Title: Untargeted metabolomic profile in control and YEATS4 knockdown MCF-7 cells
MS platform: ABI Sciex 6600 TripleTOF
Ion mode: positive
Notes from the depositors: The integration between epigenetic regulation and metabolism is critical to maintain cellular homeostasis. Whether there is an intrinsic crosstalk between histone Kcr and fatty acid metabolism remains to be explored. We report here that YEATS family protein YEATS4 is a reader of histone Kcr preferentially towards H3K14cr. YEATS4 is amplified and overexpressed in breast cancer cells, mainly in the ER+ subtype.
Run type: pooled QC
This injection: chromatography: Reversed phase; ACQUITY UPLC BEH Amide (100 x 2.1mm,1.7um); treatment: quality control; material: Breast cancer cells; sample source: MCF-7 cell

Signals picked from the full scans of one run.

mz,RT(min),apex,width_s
231.179,3.08,7.3e3,6
426.278,3.08,3.8e3,4
145.080,3.08,3.4e3,15
144.070,3.09,1.7e4,4
150.060,3.09,8.0e3,16
192.075,3.09,6.8e3,4
230.024,3.09,4.6e3,3
236.042,3.09,2.7e3,3
133.036,3.09,2.2e3,4
312.031,3.09,1.7e3,3
148.047,3.10,9.6e3,5
152.075,3.12,4.7e3,4
286.212,3.12,2.6e3,6
254.127,3.12,2.2e3,5
111.058,3.14,3.4e3,36
249.135,3.14,2.8e3,4
295.176,3.14,1.7e3,7
360.289,3.15,2.4e3,7
358.273,3.16,2.4e3,7
89.044,3.17,2.0e3,4
210.141,3.18,1.5e3,19
208.176,3.20,1.9e3,14
274.212,3.21,1.1e4,5
297.136,3.21,2.6e3,4
112.053,3.22,1.6e4,4
228.105,3.22,2.9e3,5
455.208,3.22,2.9e3,3
250.089,3.22,2.2e3,5
447.245,3.23,4.9e3,4
469.229,3.23,2.1e3,4
492.305,3.23,1.8e3,4
402.221,3.27,1.9e3,4
254.111,3.28,6.0e3,4
107.052,3.28,1.9e3,9
302.208,3.28,1.6e3,4
377.160,3.29,3.9e3,4
262.991,3.29,2.6e3,30
159.002,3.29,1.8e3,12
267.143,3.31,1.8e3,3
123.059,3.32,4.5e3,54
266.118,3.32,4.4e3,17
317.123,3.33,1.6e4,4
124.028,3.33,5.5e3,15
120.084,3.33,4.7e3,4
340.200,3.33,4.5e3,3
333.095,3.33,3.6e3,4
277.129,3.33,2.1e3,4
240.996,3.34,4.1e3,15
272.195,3.34,2.8e3,6
332.255,3.35,6.4e3,4
233.137,3.35,2.5e3,4
243.080,3.38,1.7e3,3
537.189,3.39,1.0e4,3
367.070,3.39,8.7e3,5
302.208,3.39,5.3e3,4
314.158,3.39,3.0e3,5
245.068,3.39,2.5e3,6
404.159,3.39,2.5e3,6
201.119,3.39,2.5e3,5
159.033,3.40,1.0e4,6
575.147,3.40,9.8e3,4
119.039,3.40,5.4e3,5
328.152,3.40,5.2e3,6
357.202,3.40,2.5e3,6
330.240,3.40,2.3e3,5
566.286,3.40,2.2e3,4
635.162,3.40,2.1e3,4
395.194,3.41,6.3e3,5
80.051,3.41,2.0e3,4
323.003,3.42,1.6e3,27
102.971,3.42,1.6e3,27
180.108,3.43,3.2e3,4
338.981,3.46,6.1e3,27
240.996,3.46,5.1e3,10
397.198,3.46,1.8e3,3
243.143,3.47,2.9e3,4
314.104,3.47,2.6e3,4
208.177,3.47,1.9e3,11
442.137,3.48,8.3e3,4
180.984,3.48,4.0e3,31
414.970,3.48,3.1e3,23
129.106,3.48,2.9e3,6
257.977,3.48,1.7e3,27
190.019,3.51,1.5e4,5
135.035,3.51,1.4e4,5
250.035,3.51,7.2e3,4
110.038,3.51,3.4e3,5
296.161,3.51,3.0e3,4
303.117,3.51,2.0e3,4
124.028,3.52,6.7e3,6
146.032,3.54,1.2e4,4
258.180,3.54,5.5e3,4
214.962,3.54,3.9e3,24
83.000,3.54,2.1e3,10
100.024,3.54,1.8e3,4
126.026,3.54,1.6e3,27
140.007,3.55,1.6e4,32
210.118,3.55,1.2e4,4
170.123,3.55,1.2e4,4
134.031,3.55,5.2e3,5
188.134,3.55,4.6e3,4
157.022,3.55,3.9e3,32
142.127,3.55,3.6e3,4
88.024,3.55,3.0e3,6
286.986,3.58,6.2e3,3
160.081,3.58,6.0e3,3
223.115,3.58,3.5e3,4
81.047,3.58,2.3e3,21
284.110,3.59,4.7e3,5
120.084,3.59,2.4e3,4
98.074,3.59,1.7e3,19
666.461,3.59,1.6e3,5
272.195,3.60,1.6e4,4
266.100,3.60,9.3e3,8
144.070,3.60,8.1e3,4
524.319,3.60,7.6e3,10
166.092,3.60,1.7e3,4
128.990,3.62,1.6e4,8
170.018,3.62,1.6e4,10
241.008,3.62,7.1e3,14
347.010,3.62,6.5e3,12
235.103,3.62,5.8e3,7
191.055,3.62,5.2e3,3
217.091,3.62,5.2e3,9
189.014,3.62,4.1e3,16
148.065,3.62,3.7e3,4
465.363,3.62,2.1e3,4
288.202,3.62,2.0e3,4
220.115,3.62,1.9e3,17
82.054,3.62,1.7e3,19
263.148,3.63,8.3e3,4
526.335,3.63,8.2e3,6
361.287,3.63,2.1e3,5
621.327,3.63,1.6e3,6
124.090,3.64,1.1e4,14
229.105,3.64,2.8e3,4
525.322,3.64,2.1e3,14
414.347,3.64,1.6e3,4
86.098,3.64,1.6e3,8
253.127,3.65,7.8e3,3
339.303,3.65,6.6e3,5
760.616,3.65,3.3e3,31
599.342,3.65,3.2e3,4
305.109,3.65,2.9e3,6
307.056,3.66,1.2e4,6
328.039,3.66,4.1e3,4
141.014,3.66,4.1e3,4
183.027,3.66,1.9e3,3
528.359,3.66,1.8e3,4
419.246,3.66,1.8e3,3
119.076,3.67,1.3e4,4
298.027,3.67,8.4e3,4
437.051,3.67,8.1e3,3
279.031,3.67,6.5e3,3
117.060,3.67,6.2e3,3
238.003,3.67,6.1e3,5
158.122,3.67,5.2e3,3
223.116,3.67,4.1e3,4
206.088,3.67,3.8e3,3
350.020,3.67,2.8e3,5
91.056,3.67,2.5e3,4
459.032,3.67,2.4e3,4
281.028,3.67,2.1e3,3
426.010,3.67,2.1e3,7
282.049,3.67,2.0e3,3
160.080,3.67,1.8e3,4
456.023,3.67,1.8e3,6
304.224,3.68,1.5e4,3
225.076,3.68,1.2e4,6
351.198,3.68,4.4e3,9
285.062,3.68,2.5e3,5
252.180,3.68,2.4e3,26
245.068,3.70,3.4e3,4
273.059,3.71,7.9e3,4
245.431,3.71,6.3e3,4
230.130,3.71,4.1e3,9
313.285,3.71,2.5e3,5
786.634,3.71,2.2e3,42
498.300,3.71,2.0e3,7
535.017,3.71,1.5e3,15
257.083,3.72,1.2e4,4
429.014,3.72,2.3e3,12
374.164,3.72,1.5e3,3
316.998,3.73,8.9e3,18
210.996,3.73,4.8e3,13
571.310,3.73,4.3e3,4
233.157,3.73,3.2e3,5
496.287,3.73,2.9e3,12
274.985,3.73,2.0e3,13
301.020,3.73,1.9e3,18
282.059,3.74,1.4e4,5
150.082,3.74,1.1e4,6
311.270,3.74,5.9e3,4
208.177,3.74,2.3e3,21
303.153,3.74,1.9e3,5
621.325,3.74,1.9e3,5
302.158,3.75,6.6e3,5
639.307,3.75,4.7e3,4
341.316,3.75,4.0e3,4
328.235,3.75,2.9e3,5
217.114,3.75,2.8e3,22
418.175,3.75,2.5e3,3
83.012,3.75,2.2e3,27
74.098,3.75,2.2e3,5
565.335,3.75,2.2e3,3
169.139,3.75,1.6e3,54
581.331,3.76,7.4e3,4
396.191,3.76,6.7e3,3
158.122,3.76,5.7e3,3
229.163,3.76,5.5e3,6
378.180,3.76,2.3e3,3
274.175,3.76,2.3e3,4
95.026,3.76,1.6e3,4
599.341,3.77,5.7e3,6
176.043,3.77,3.8e3,7
152.075,3.78,2.5e3,9
555.316,3.81,8.4e3,4
253.126,3.81,2.0e3,5
237.062,3.81,1.6e3,3
573.327,3.82,4.9e3,4
399.004,3.82,2.1e3,11
455.327,3.82,1.9e3,5
326.158,3.83,2.4e3,4
571.310,3.83,2.1e3,4
126.069,3.83,1.8e3,3
102.971,3.83,1.6e3,7
286.986,3.84,9.3e3,11
197.135,3.84,3.7e3,4
553.300,3.84,3.0e3,4
159.001,3.86,3.2e3,11
244.973,3.86,2.0e3,7
444.982,3.86,1.6e3,7
256.975,3.87,1.6e4,7
118.090,3.87,3.9e3,6
104.110,3.87,2.7e3,10
251.053,3.87,2.4e3,3
180.984,3.87,2.3e3,9
214.961,3.87,2.2e3,7
338.981,3.87,1.9e3,5
368.992,3.87,1.8e3,8
216.113,3.89,2.1e3,5
316.057,3.89,1.8e3,4
191.091,3.91,1.1e4,4
291.082,3.91,6.0e3,4
266.084,3.91,5.4e3,4
564.176,3.91,3.4e3,2
337.181,3.91,2.3e3,5
253.128,3.91,2.1e3,4
359.140,3.91,1.8e3,2
403.091,3.91,1.8e3,7
180.108,3.91,1.6e3,3
91.056,3.92,1.7e4,3
534.214,3.92,1.5e4,3
107.052,3.92,1.5e4,4
611.172,3.92,1.4e4,3
248.085,3.92,1.1e4,5
93.072,3.92,1.0e4,4
391.110,3.92,9.1e3,5
245.068,3.92,8.3e3,6
102.048,3.92,8.3e3,4
119.075,3.92,7.8e3,4
518.233,3.92,7.6e3,3
353.148,3.92,7.6e3,3
387.101,3.92,5.8e3,3
430.122,3.92,5.7e3,5
286.585,3.92,5.7e3,5
119.724,3.92,5.6e3,5
471.174,3.92,4.5e3,2
388.101,3.92,4.4e3,3
595.200,3.92,3.9e3,3
737.248,3.92,3.9e3,3
776.257,3.92,3.9e3,3
105.073,3.92,3.6e3,3
798.242,3.92,3.3e3,3
490.151,3.92,3.2e3,3
373.120,3.92,3.2e3,5
721.268,3.92,3.0e3,3
148.080,3.92,2.9e3,4
603.190,3.92,2.9e3,3
210.058,3.92,2.9e3,6
218.100,3.92,2.7e3,8
759.232,3.92,2.6e3,3
722.270,3.92,2.5e3,3
553.193,3.92,2.5e3,3
575.694,3.92,2.5e3,3
375.127,3.92,2.1e3,5
482.662,3.92,1.9e3,3
754.570,3.92,1.8e3,3
398.151,3.92,1.7e3,2
573.223,3.93,1.3e4,3
227.088,3.93,1.2e4,6
170.065,3.93,1.1e4,3
650.184,3.93,7.9e3,3
689.197,3.93,6.1e3,3
117.060,3.93,5.9e3,5
130.069,3.93,5.9e3,3
142.069,3.93,4.5e3,3
115.057,3.93,4.2e3,4
282.037,3.93,3.7e3,3
165.590,3.93,3.6e3,3
622.693,3.93,3.4e3,3
413.172,3.93,3.4e3,4
837.253,3.93,3.2e3,3
294.076,3.93,3.0e3,7
592.198,3.93,2.9e3,3
558.248,3.93,2.5e3,3
262.084,3.93,2.4e3,6
761.284,3.93,2.0e3,3
509.656,3.93,1.9e3,3
250.085,3.93,1.7e3,6
208.036,3.93,1.5e3,3
447.149,3.94,1.5e4,5
303.076,3.94,1.1e4,5
243.052,3.94,9.2e3,6
469.136,3.94,3.7e3,5
187.506,3.94,2.0e3,6
254.144,3.95,1.3e4,4
85.030,3.95,9.9e3,3
465.326,3.95,6.2e3,3
506.111,3.95,2.1e3,5
231.459,3.96,1.1e4,4
195.070,3.96,8.8e3,4
330.135,3.96,8.2e3,3
395.127,3.96,3.3e3,4
314.155,3.96,3.0e3,3
538.183,3.96,2.2e3,3
325.062,3.96,1.9e3,6
280.174,3.96,1.6e3,6
270.070,3.96,1.6e3,7
286.046,3.97,8.5e3,8
362.036,3.97,5.9e3,8
286.984,3.97,3.9e3,4
100.938,3.97,3.0e3,16
128.989,3.97,2.5e3,4
320.023,3.97,2.0e3,3
351.097,3.98,4.5e3,2
279.169,3.98,4.0e3,20
467.098,3.98,3.9e3,7
536.184,3.98,3.0e3,8
392.048,3.98,2.5e3,4
214.960,3.99,3.7e3,4
180.982,3.99,3.4e3,3
316.061,3.99,2.0e3,3
136.065,4.00,5.3e3,4
240.996,4.00,4.4e3,5
238.102,4.00,2.5e3,4
338.979,4.00,2.4e3,3
276.058,4.02,2.9e3,4
126.027,4.02,2.5e3,4
336.144,4.03,5.2e3,8
252.179,4.03,4.0e3,7
268.116,4.03,3.6e3,6
504.189,4.04,7.2e3,5
252.598,4.04,3.8e3,7
283.141,4.04,3.2e3,3
229.093,4.04,2.7e3,7
244.610,4.04,2.6e3,5
337.123,4.04,2.5e3,7
175.125,4.04,2.2e3,7
402.671,4.04,2.2e3,6
466.239,4.04,2.2e3,4
286.180,4.04,2.0e3,4
329.134,4.04,1.7e3,4
151.080,4.04,1.7e3,4
353.206,4.04,1.7e3,4
235.605,4.05,1.5e4,4
222.105,4.05,1.4e4,4
319.165,4.05,1.3e4,4
304.173,4.05,1.3e4,4
260.063,4.05,1.2e4,5
204.094,4.05,1.1e4,4
416.277,4.05,7.6e3,3
342.183,4.05,7.2e3,4
320.129,4.05,7.0e3,6
345.201,4.05,6.8e3,4
432.254,4.05,5.6e3,4
186.083,4.05,5.4e3,5
410.071,4.05,4.7e3,4
293.166,4.05,4.6e3,4
301.656,4.05,4.1e3,4
138.059,4.05,4.0e3,5
318.148,4.05,3.9e3,6
302.664,4.05,3.3e3,4
343.159,4.05,3.2e3,3
228.099,4.05,3.1e3,5
305.149,4.05,3.1e3,5
348.066,4.05,3.0e3,4
473.219,4.05,3.0e3,4
454.226,4.05,2.5e3,4
168.070,4.05,2.2e3,5
514.246,4.05,2.0e3,5
770.354,4.05,2.0e3,4
623.288,4.05,2.0e3,4
338.159,4.05,1.8e3,8
321.640,4.05,1.6e3,4
472.207,4.05,1.6e3,3
170.055,4.06,1.5e4,5
214.100,4.06,1.2e4,6
174.045,4.06,1.1e4,4
605.171,4.06,9.4e3,4
